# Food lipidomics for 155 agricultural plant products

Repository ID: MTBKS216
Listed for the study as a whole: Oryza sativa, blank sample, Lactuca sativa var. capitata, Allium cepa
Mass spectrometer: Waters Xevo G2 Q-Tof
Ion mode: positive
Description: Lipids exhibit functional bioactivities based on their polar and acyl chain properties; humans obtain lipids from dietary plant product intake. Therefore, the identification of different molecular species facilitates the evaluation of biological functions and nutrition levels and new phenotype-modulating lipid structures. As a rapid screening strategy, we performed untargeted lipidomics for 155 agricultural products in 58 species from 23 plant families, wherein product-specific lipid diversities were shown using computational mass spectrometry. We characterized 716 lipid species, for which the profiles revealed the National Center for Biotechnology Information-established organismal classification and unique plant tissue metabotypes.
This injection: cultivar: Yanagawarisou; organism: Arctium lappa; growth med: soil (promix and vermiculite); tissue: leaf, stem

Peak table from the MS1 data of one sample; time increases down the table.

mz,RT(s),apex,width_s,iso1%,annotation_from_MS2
782.646,391,2.4e3,8,-,
856.678,392,2.5e3,9,37,
569.491,393,1.5e3,5,-,
547.508,394,7.2e4,7,42,
1094.012,394,8.3e3,4,60,
606.576,394,4.7e3,8,-,
605.561,394,3.7e3,5,-,
517.500,394,3.0e3,7,49,
634.577,394,1.7e3,8,39,
592.563,394,1.6e3,7,-,
860.733,398,3.5e3,5,59,
552.535,400,8.6e3,17,-,
573.523,400,1.7e3,6,-,
1462.971,400,1.6e3,8,70,
535.508,401,2.7e4,19,41,
928.785,402,1.6e3,4,71,
714.500,402,1.5e3,20,-,
553.540,404,3.8e3,12,23,
749.629,408,1.9e3,6,51,
1052.837,408,2.5e3,6,66,
561.524,410,3.9e3,9,44,
1034.823,412,2.2e3,6,72,
906.258,412,2.1e3,4,-,
651.617,412,1.8e3,6,51,
864.635,413,1.1e4,5,71,
561.528,416,1.5e3,6,-,
1465.003,416,2.3e3,21,-,
580.455,417,1.5e3,2,-,
714.507,417,1.5e3,8,-,
665.626,418,1.9e3,5,56,
409.384,418,3.7e3,5,-,
519.514,418,2.2e3,5,-,
1466.008,418,2.1e3,17,-,
722.669,421,3.2e3,6,43,
855.523,422,4.3e3,5,58,
493.500,422,2.0e3,17,40,
766.653,423,1.1e4,5,62,
857.526,423,4.7e3,5,-,
749.626,423,2.7e3,5,-,
748.619,423,2.4e3,4,-,
575.539,424,9.5e3,6,45,
1010.825,424,4.1e3,5,-,
595.489,425,1.6e3,7,-,
812.657,426,6.3e4,5,64,
795.632,426,1.2e4,5,53,
853.684,426,9.8e3,5,84,
197.081,426,7.4e3,5,10,
901.529,426,4.5e3,6,68,
1467.016,426,1.9e3,15,74,
840.691,427,2.1e3,3,41,
768.668,428,4.9e3,6,61,
545.531,428,2.8e3,6,-,
857.546,428,2.7e3,5,43,
714.505,429,1.6e3,5,-,
890.727,430,7.4e3,4,76,
493.493,432,1.7e3,6,-,
563.539,433,1.3e4,18,-,
535.428,434,9.9e3,10,-,
594.478,434,4.9e3,10,46,
580.566,434,3.7e3,19,37,
564.541,436,5.2e3,18,-,
980.281,437,2.4e3,4,87,
537.432,439,2.3e3,4,-,
409.382,442,2.6e3,6,25,
550.551,442,1.5e3,7,49,
892.737,446,2.9e4,5,65,TG 54:8; C57H94O6 [M+NH4]+
933.765,446,2.7e3,6,92,
690.504,448,2.4e3,9,-,
758.567,448,1.5e3,32,60,
872.578,451,2.3e3,20,27,
704.633,452,4.1e3,7,59,
916.796,452,3.1e3,5,66,
521.529,454,2.6e3,22,-,
522.527,454,1.6e3,12,-,
538.553,454,2.8e3,19,-,
690.506,454,1.7e3,8,-,
445.380,454,1.5e3,8,-,
537.441,455,7.4e4,16,38,
1181.783,455,2.1e3,9,-,
536.435,456,7.0e4,19,-,
535.428,456,1.5e4,9,-,
581.433,456,1.4e4,7,42,
444.375,456,1.6e3,19,-,
553.438,457,6.1e3,9,57,
188.957,457,1.5e3,10,-,
539.558,458,1.5e3,13,-,
868.737,460,1.1e4,5,58,C55H98NO6+
894.752,461,4.5e4,5,59,
936.790,461,4.8e3,5,26,
1055.299,461,2.3e3,5,83,
1054.297,461,1.8e3,6,-,
764.637,461,1.6e3,12,-,
935.782,462,4.1e3,6,-,
391.281,466,1.5e3,17,-,
880.712,467,1.7e3,6,74,
706.646,469,3.7e3,7,49,
807.675,469,2.8e3,7,-,
766.647,471,4.1e5,7,59,
855.518,471,1.6e4,8,56,
749.623,471,1.1e4,7,66,
771.602,471,4.6e3,6,-,
808.689,471,4.6e3,8,46,
794.685,471,2.3e3,11,69,
1022.897,471,2.0e3,12,91,
872.572,471,1.9e3,14,-,
772.619,471,1.5e3,8,-,
870.752,475,4.3e4,7,60,TG 52:5; C55H96O6 [M+NH4]+
912.789,475,4.4e3,5,-,
1036.868,476,3.4e3,13,74,
911.778,476,3.3e3,8,-,
896.767,478,3.0e4,6,67,TG 54:6; C57H98O6 [M+NH4]+
937.793,479,3.2e3,6,85,
944.816,479,1.9e3,8,77,
1128.314,483,2.2e3,3,98,
391.283,486,1.5e3,12,26,
682.646,488,7.0e3,5,46,
1022.886,489,7.0e3,5,72,
846.751,489,5.4e3,6,-,
680.694,489,1.6e3,3,54,
847.752,491,3.2e3,5,50,
913.793,492,6.8e3,6,87,
872.766,493,6.5e4,6,60,
877.722,493,2.5e3,6,63,
875.782,494,2.6e3,8,-,
704.632,495,1.1e4,7,54,
409.382,495,1.1e4,6,28,
898.783,496,1.1e4,8,75,C57H104NO6+
871.570,502,2.1e3,28,71,
391.284,504,1.5e3,7,31,
822.752,506,2.1e3,5,-,
1202.335,506,1.9e3,4,108,
1205.323,506,1.6e3,4,-,
848.768,509,2.7e4,6,57,TG 50:2; C53H98O6 [M+NH4]+
889.793,509,3.2e3,5,-,
890.803,509,3.1e3,6,38,
874.785,512,1.5e4,6,67,C55H104NO6+
686.650,515,2.1e3,6,66,
704.634,516,1.5e4,11,55,C48H82NO2+
706.649,516,1.3e4,9,45,
409.383,517,2.6e4,10,32,C30H49+
1395.259,517,2.1e3,7,97,
1393.271,518,1.8e3,5,-,
900.804,520,6.9e3,8,64,
690.622,520,2.4e3,7,-,
391.283,522,1.6e3,24,-,
1020.879,524,3.0e3,5,-,
1021.888,525,2.0e3,6,-,
824.772,525,3.8e3,4,44,
1277.364,527,1.6e3,2,-,
536.441,528,1.8e3,12,-,
850.788,529,4.1e3,5,59,
1022.892,530,4.3e3,5,66,
634.649,534,2.1e3,6,43,
876.803,536,5.0e3,7,54,
706.649,539,1.6e4,9,50,C48H84NO2+
902.813,539,1.9e3,6,59,
692.632,539,9.8e3,8,53,
1372.267,539,4.4e3,6,68,
397.382,539,3.7e3,7,-,
1371.266,540,2.8e3,5,-,
1357.259,540,2.0e3,7,75,
1347.270,541,7.6e3,6,109,
682.647,541,4.7e3,7,54,
1330.241,541,4.3e3,6,112,
409.382,542,6.2e4,8,35,C30H49+
259.242,543,1.8e3,8,-,
1374.288,543,2.4e3,7,76,
828.778,549,1.5e3,5,-,
706.657,555,2.0e3,2,-,
714.506,558,2.4e3,5,-,
871.575,558,1.7e3,20,-,
411.390,560,3.6e3,11,-,
409.382,561,6.1e4,12,-,C30H49+
690.504,561,2.3e3,15,-,
1348.269,561,7.6e3,10,60,
682.648,561,6.5e3,11,-,
694.648,562,9.5e3,8,54,
1330.240,562,7.7e3,8,91,
1359.259,562,2.1e3,5,77,
921.859,562,1.5e3,4,53,
397.382,562,6.7e3,8,30,
1373.274,562,2.3e3,11,105,
410.385,563,2.1e4,11,-,
818.772,563,7.6e3,5,63,
1347.265,563,7.3e3,11,-,
683.651,564,3.2e3,13,25,
708.665,564,2.8e3,13,58,
714.513,564,1.6e3,14,-,
740.711,566,1.7e3,4,48,
1373.296,566,2.1e3,4,-,
1374.279,567,1.5e3,4,88,
662.684,568,3.4e3,4,58,
545.508,572,6.7e3,6,46,
818.775,573,2.1e3,2,-,
1006.898,578,6.7e3,5,64,
1023.898,581,2.2e3,4,-,
1061.902,582,5.7e3,9,-,
1020.875,583,3.8e4,9,78,
908.826,584,1.7e3,5,75,
1062.906,584,6.2e3,8,41,
